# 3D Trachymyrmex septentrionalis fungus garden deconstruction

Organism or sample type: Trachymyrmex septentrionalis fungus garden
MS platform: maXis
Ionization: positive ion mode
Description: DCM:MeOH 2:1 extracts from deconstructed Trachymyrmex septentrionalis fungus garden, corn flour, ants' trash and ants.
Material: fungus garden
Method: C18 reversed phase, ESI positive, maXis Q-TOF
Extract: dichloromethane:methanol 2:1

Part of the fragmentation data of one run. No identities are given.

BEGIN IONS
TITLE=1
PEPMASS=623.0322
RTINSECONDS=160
269.936 5
287.948 4
289.944 7
290.927 5
331.954 12
333.950 5
349.963 4
351.959 9
353.958 5
373.963 5
393.970 22
395.967 4
413.977 16
415.972 14
455.987 23
457.984 7
475.994 23
477.988 39
478.989 5
540.006 100
541.008 12
558.017 36
559.018 4
623.032 98
END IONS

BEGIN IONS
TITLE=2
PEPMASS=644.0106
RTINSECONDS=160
226.111 6
253.008 5
267.010 5
269.000 6
279.974 6
285.945 5
291.045 7
337.103 7
351.981 6
363.059 6
439.977 5
455.984 9
456.960 6
517.597 5
518.013 6
520.000 6
540.006 10
556.777 6
561.994 9
582.008 9
601.899 8
602.021 100
603.021 25
604.024 9
620.027 6
630.997 6
639.970 13
644.013 69
END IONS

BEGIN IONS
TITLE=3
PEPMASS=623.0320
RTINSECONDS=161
269.936 5
287.948 4
289.943 6
290.929 4
291.940 4
329.959 4
331.953 11
351.961 8
353.956 5
373.964 4
391.976 4
393.970 24
395.966 4
413.977 16
415.972 14
455.988 21
457.984 9
475.993 25
477.989 41
478.990 5
540.006 100
541.011 12
558.017 36
559.020 4
623.032 98
END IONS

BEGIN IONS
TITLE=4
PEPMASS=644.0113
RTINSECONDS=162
135.091 5
143.033 6
177.105 6
209.128 6
289.034 5
311.000 5
320.104 6
340.075 6
353.964 5
413.186 6
426.912 5
435.974 9
457.985 5
479.980 6
488.096 7
518.010 10
522.002 5
540.008 11
542.009 6
582.002 14
583.032 9
599.945 5
602.024 100
603.012 7
604.054 6
619.948 6
623.955 6
644.012 73
END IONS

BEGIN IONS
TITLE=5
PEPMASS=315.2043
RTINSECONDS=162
101.028 8
102.094 65
103.095 9
106.088 6
123.120 26
124.121 21
135.117 5
145.050 19
146.120 8
154.016 8
159.064 10
170.076 8
173.137 5
189.078 21
193.141 12
194.146 5
202.108 100
203.111 7
206.101 14
216.171 6
246.131 64
260.056 34
272.154 6
284.102 5
284.187 6
302.198 11
313.209 7
315.204 8
END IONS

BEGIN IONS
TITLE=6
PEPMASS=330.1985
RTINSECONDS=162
110.072 30
116.073 33
116.109 52
123.117 12
138.068 31
138.126 8
140.150 5
148.054 8
166.063 33
167.123 6
173.130 6
174.086 5
209.139 7
213.126 21
220.107 9
228.122 18
233.140 32
237.135 100
238.140 10
251.149 14
261.135 49
262.138 11
266.187 5
279.144 35
284.098 8
310.175 7
311.173 6
330.199 8
END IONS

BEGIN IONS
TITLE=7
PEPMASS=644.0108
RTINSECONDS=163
190.118 5
231.062 7
248.985 7
253.027 5
260.115 7
271.004 5
287.961 5
289.017 6
296.895 6
339.223 6
361.963 6
411.075 6
455.989 6
477.985 5
488.920 5
515.101 6
518.000 7
520.006 6
541.994 5
562.001 7
576.240 5
602.021 100
603.043 6
611.373 7
639.960 9
640.992 10
641.971 6
644.013 77
END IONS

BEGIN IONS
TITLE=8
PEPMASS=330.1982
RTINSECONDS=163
110.073 25
116.072 38
116.108 24
117.114 4
123.120 7
138.068 9
148.054 4
164.122 5
166.061 35
167.064 6
178.137 5
209.140 11
213.122 23
219.124 4
220.107 20
221.112 4
223.157 10
233.140 29
234.139 4
237.134 100
238.136 9
251.151 14
252.157 4
261.136 52
262.134 8
270.181 3
279.145 34
280.150 6
END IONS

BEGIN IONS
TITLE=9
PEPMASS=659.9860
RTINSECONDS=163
110.074 3
116.074 5
126.054 5
166.062 3
184.154 5
195.111 11
212.148 4
213.125 47
214.123 7
220.110 8
233.116 5
237.136 27
238.137 3
261.115 4
279.147 5
286.048 3
310.174 100
311.179 13
312.189 4
350.224 18
351.226 5
376.193 14
423.253 5
442.189 3
473.200 3
602.019 11
622.023 4
641.511 4
END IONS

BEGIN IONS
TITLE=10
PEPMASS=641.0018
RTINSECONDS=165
110.013 4
166.162 5
213.126 9
255.996 4
294.096 5
310.999 4
355.243 4
408.889 5
420.120 6
437.994 5
443.197 4
504.196 5
518.007 9
540.000 7
551.081 5
582.019 7
583.034 6
601.964 6
602.021 100
603.029 9
605.224 4
607.047 4
620.042 4
622.028 8
623.202 4
638.971 4
639.277 5
641.002 10
END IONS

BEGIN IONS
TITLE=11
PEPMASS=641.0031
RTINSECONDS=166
184.141 6
184.170 8
231.997 4
239.106 4
253.088 4
290.008 8
291.118 4
293.184 4
298.197 5
302.092 4
303.122 5
343.149 4
349.143 5
398.069 4
420.025 4
421.205 4
437.058 5
451.095 4
471.300 4
540.000 5
582.014 4
599.381 4
600.388 7
602.021 100
603.035 13
604.036 4
622.026 5
641.008 10
END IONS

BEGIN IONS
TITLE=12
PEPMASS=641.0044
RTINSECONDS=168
102.093 4
126.055 4
159.045 3
203.074 3
213.132 4
284.103 4
284.956 3
310.164 3
326.106 4
347.066 4
368.976 3
375.043 3
384.076 3
458.964 3
478.084 3
517.995 5
540.015 8
541.004 4
582.003 6
600.368 4
600.416 3
602.021 100
603.033 10
637.979 5
638.163 4
641.000 5
END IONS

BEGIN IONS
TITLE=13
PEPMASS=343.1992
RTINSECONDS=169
99.048 3
102.097 4
120.095 2
123.120 15
124.119 3
140.145 3
143.094 4
143.125 3
145.051 27
162.080 3
202.109 100
203.109 6
204.117 3
219.033 2
227.136 4
228.122 9
243.148 6
245.153 5
324.214 6
331.217 3
END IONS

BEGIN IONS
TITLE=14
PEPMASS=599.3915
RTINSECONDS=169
102.094 7
116.106 17
123.115 15
159.062 11
166.158 15
169.087 5
184.170 100
185.174 15
197.138 6
202.108 13
216.123 69
217.098 4
217.127 6
245.147 21
284.184 6
285.185 10
291.002 5
298.202 27
299.196 7
302.191 12
345.244 6
385.271 38
386.257 6
418.219 6
421.096 5
459.299 5
499.304 14
599.393 70
END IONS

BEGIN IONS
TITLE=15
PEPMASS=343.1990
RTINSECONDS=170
99.046 6
101.026 5
106.041 5
110.071 5
116.079 11
123.114 10
124.128 6
130.066 5
140.074 5
145.050 59
162.087 6
178.030 6
187.139 7
195.115 6
199.183 11
202.108 100
203.109 12
211.140 8
228.120 5
229.156 6
237.134 6
243.149 8
244.140 5
255.130 5
283.158 6
284.185 7
285.194 5
324.225 5
END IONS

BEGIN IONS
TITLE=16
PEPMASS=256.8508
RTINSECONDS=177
101.028 5
102.093 67
103.098 3
105.071 4
123.119 40
124.123 4
126.052 4
128.107 16
145.053 40
162.075 3
165.114 5
169.095 3
184.170 7
187.109 4
190.038 3
193.137 8
194.126 3
200.079 3
202.073 5
202.108 100
203.114 11
209.129 5
227.144 7
228.125 4
240.028 4
240.047 3
245.038 3
245.149 8
END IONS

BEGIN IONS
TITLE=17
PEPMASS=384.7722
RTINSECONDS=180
102.092 100
123.116 28
128.107 9
145.051 18
147.119 9
166.162 22
171.057 6
185.056 7
190.053 9
202.106 68
203.107 11
204.068 14
204.111 7
213.119 8
218.039 8
220.091 12
239.083 11
242.160 7
245.151 11
247.049 17
250.075 7
265.057 17
284.191 20
285.197 9
302.202 21
324.223 18
325.231 9
326.175 7
END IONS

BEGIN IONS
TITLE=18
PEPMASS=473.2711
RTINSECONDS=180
99.046 4
102.093 3
115.040 4
116.073 12
120.083 22
123.116 5
159.069 4
166.089 3
177.044 3
189.036 3
203.061 3
213.124 100
214.128 6
215.140 3
216.115 3
233.164 7
244.991 4
254.157 3
257.160 4
258.102 4
260.111 14
262.166 3
299.145 3
332.165 3
347.177 3
390.176 6
438.126 4
471.212 3
END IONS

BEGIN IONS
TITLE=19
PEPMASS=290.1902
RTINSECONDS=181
101.026 5
102.093 17
123.119 19
124.119 3
128.033 2
128.106 2
145.051 35
146.053 3
162.079 3
186.077 2
202.108 100
203.112 6
209.143 3
227.136 6
228.123 10
245.142 5
247.047 6
249.182 2
284.187 4
285.186 2
288.179 3
END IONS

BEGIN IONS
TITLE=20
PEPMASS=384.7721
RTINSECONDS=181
102.093 92
103.098 12
123.114 17
128.110 13
129.104 8
145.052 11
164.035 11
184.174 16
185.176 14
199.110 8
202.106 100
203.058 10
203.116 23
211.032 10
220.101 10
221.063 8
245.155 10
246.135 12
247.047 39
248.052 8
249.105 9
253.150 11
265.059 21
284.183 24
285.180 8
302.195 17
324.227 9
346.146 8
END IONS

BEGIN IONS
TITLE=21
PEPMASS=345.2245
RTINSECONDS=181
98.043 3
106.081 3
109.068 3
115.042 2
123.123 3
134.058 4
146.059 3
155.072 16
156.075 7
160.099 3
173.087 4
195.101 3
202.103 8
206.100 3
209.071 3
220.104 4
228.123 3
245.148 3
247.047 3
254.149 4
258.172 3
270.997 3
271.078 3
285.170 3
326.095 3
327.114 3
327.213 5
345.225 100
END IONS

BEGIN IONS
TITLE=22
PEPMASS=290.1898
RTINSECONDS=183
95.085 4
101.022 3
102.093 18
123.118 20
130.092 2
140.038 3
140.144 4
145.050 33
162.080 4
164.114 2
184.097 3
185.101 3
202.107 100
203.110 14
204.110 3
227.143 5
228.127 3
245.150 7
247.049 2
265.064 3
284.183 4
END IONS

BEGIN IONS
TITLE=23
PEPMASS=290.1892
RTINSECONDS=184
102.092 14
123.116 14
126.057 4
145.052 28
147.047 3
162.076 6
184.170 2
193.141 5
202.108 100
203.111 10
216.127 4
227.139 10
228.125 5
284.196 3
END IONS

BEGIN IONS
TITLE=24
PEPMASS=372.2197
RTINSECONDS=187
99.046 14
110.069 9
115.044 10
123.120 18
140.142 11
143.092 14
145.050 14
146.118 12
158.122 7
159.064 21
178.048 6
189.076 21
197.051 9
202.080 8
202.109 100
215.146 10
216.122 81
227.134 18
227.907 7
228.127 8
246.136 68
247.136 19
262.126 7
324.211 13
333.154 7
335.178 7
341.244 6
END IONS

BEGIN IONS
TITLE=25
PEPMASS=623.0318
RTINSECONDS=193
269.937 4
287.947 5
289.944 7
290.929 4
291.938 4
311.949 3
329.957 4
331.954 13
333.948 4
351.962 8
352.945 4
353.958 4
373.965 4
393.970 23
395.966 4
413.976 15
415.973 14
455.987 20
457.983 7
475.993 24
477.990 38
478.984 4
540.006 100
541.009 10
558.017 34
559.021 5
623.032 88
END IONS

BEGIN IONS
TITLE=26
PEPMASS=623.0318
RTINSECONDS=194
269.939 4
287.948 4
289.943 8
290.927 5
291.938 4
311.948 4
329.960 4
331.954 13
333.949 4
351.960 9
352.944 4
353.955 6
373.966 6
391.974 3
393.970 26
395.965 4
413.976 16
415.971 14
455.987 19
457.982 7
475.992 23
477.989 41
478.982 5
540.006 100
541.010 12
558.016 32
559.021 4
623.031 91
END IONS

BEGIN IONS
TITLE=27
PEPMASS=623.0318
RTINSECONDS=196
287.947 4
289.943 6
291.938 4
331.953 10
351.960 8
353.956 4
373.965 4
393.970 19
411.980 4
413.979 13
415.972 14
455.988 19
457.984 7
475.993 22
477.989 38
540.006 99
541.010 12
558.017 34
559.022 4
623.032 100
END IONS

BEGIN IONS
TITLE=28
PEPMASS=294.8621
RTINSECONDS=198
95.089 6
101.025 6
102.097 13
103.097 4
115.043 5
123.117 34
124.121 4
143.090 5
145.051 10
159.065 16
161.071 4
169.096 5
170.087 5
176.088 6
200.089 4
202.109 100
203.112 12
216.124 59
227.139 10
228.127 6
229.123 4
233.152 5
242.133 5
245.148 9
246.153 9
284.186 10
285.185 5
293.172 8
END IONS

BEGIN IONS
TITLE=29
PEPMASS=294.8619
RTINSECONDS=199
99.043 8
102.091 23
123.118 49
124.122 4
126.055 6
143.098 10
145.050 37
146.050 6
159.070 11
162.077 10
176.092 7
184.097 5
184.177 6
185.088 5
188.095 7
193.135 5
202.108 100
203.112 23
215.175 5
216.124 63
217.108 5
227.133 8
228.122 15
242.148 5
245.149 17
246.150 4
284.184 13
293.138 9
END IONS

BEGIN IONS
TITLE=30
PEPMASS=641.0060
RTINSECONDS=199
134.986 4
175.040 5
186.103 6
213.136 5
246.141 6
247.105 4
277.135 6
318.985 5
321.099 4
378.051 4
474.087 5
480.175 4
482.781 6
516.621 4
526.035 4
540.019 9
540.992 4
562.013 4
581.374 4
582.016 8
602.025 100
603.030 11
604.021 5
622.034 5
639.273 11
639.313 9
639.357 10
641.000 18
END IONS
